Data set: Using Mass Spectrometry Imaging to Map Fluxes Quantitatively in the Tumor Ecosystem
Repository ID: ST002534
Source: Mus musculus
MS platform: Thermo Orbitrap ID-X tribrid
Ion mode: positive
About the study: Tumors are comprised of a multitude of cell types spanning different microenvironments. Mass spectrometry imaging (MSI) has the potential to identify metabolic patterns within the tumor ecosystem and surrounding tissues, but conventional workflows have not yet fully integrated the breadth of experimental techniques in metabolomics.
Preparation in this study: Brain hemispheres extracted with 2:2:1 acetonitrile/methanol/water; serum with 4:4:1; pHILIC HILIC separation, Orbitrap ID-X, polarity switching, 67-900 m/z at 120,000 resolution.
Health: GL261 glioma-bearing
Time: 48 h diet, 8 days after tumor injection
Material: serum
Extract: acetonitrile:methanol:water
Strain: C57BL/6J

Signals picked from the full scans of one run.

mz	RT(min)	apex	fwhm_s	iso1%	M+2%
262.051	6.60	1.8e4	15	-	-
226.057	6.60	1.7e4	13	-	-
127.087	6.64	1.9e4	32	-	-
156.072	6.64	1.2e4	17	-	-
155.043	6.67	1.1e5	9	-	-
177.025	6.67	4.5e4	9	-	-
173.092	6.67	2.8e4	11	-	-
285.119	6.67	1.9e4	11	-	-
212.100	6.67	1.0e4	11	-	-
141.091	6.71	1.5e4	28	-	-
87.044	6.71	1.4e4	11	-	-
336.897	6.71	1.0e4	13	-	-
176.961	6.75	5.5e4	11	-	-
272.980	6.75	4.7e4	9	-	-
195.003	6.75	4.1e4	11	-	-
250.998	6.75	3.8e4	9	-	-
173.021	6.75	3.7e4	9	-	-
198.013	6.75	2.8e4	9	-	-
176.031	6.75	2.6e4	9	-	-
275.990	6.75	2.5e4	9	-	-
216.985	6.75	2.0e4	9	-	-
365.105	6.75	1.8e4	28	-	-
195.043	6.75	1.3e4	9	-	-
354.908	6.75	1.1e4	17	-	-
123.092	6.75	1.1e4	184	-	-
330.073	6.75	8.6e3	13	-	-
201.984	6.78	1.3e5	13	-	-
168.044	6.78	9.7e4	11	-	-
150.014	6.78	4.1e4	13	-	-
156.080	6.78	3.7e4	22	-	-
898.918	6.78	2.5e4	11	100	-
99.055	6.78	2.3e4	439	-	-
602.290	6.78	1.7e4	13	57	-
190.026	6.78	1.2e4	9	-	-
117.066	6.78	1.1e4	41	-	-
213.148	6.78	8.4e3	15	-	-
166.017	6.78	8.0e3	9	-	-
193.122	6.78	7.9e3	15	-	-
76.039	6.82	1.8e5	13	-	-
205.082	6.82	1.3e5	9	-	-
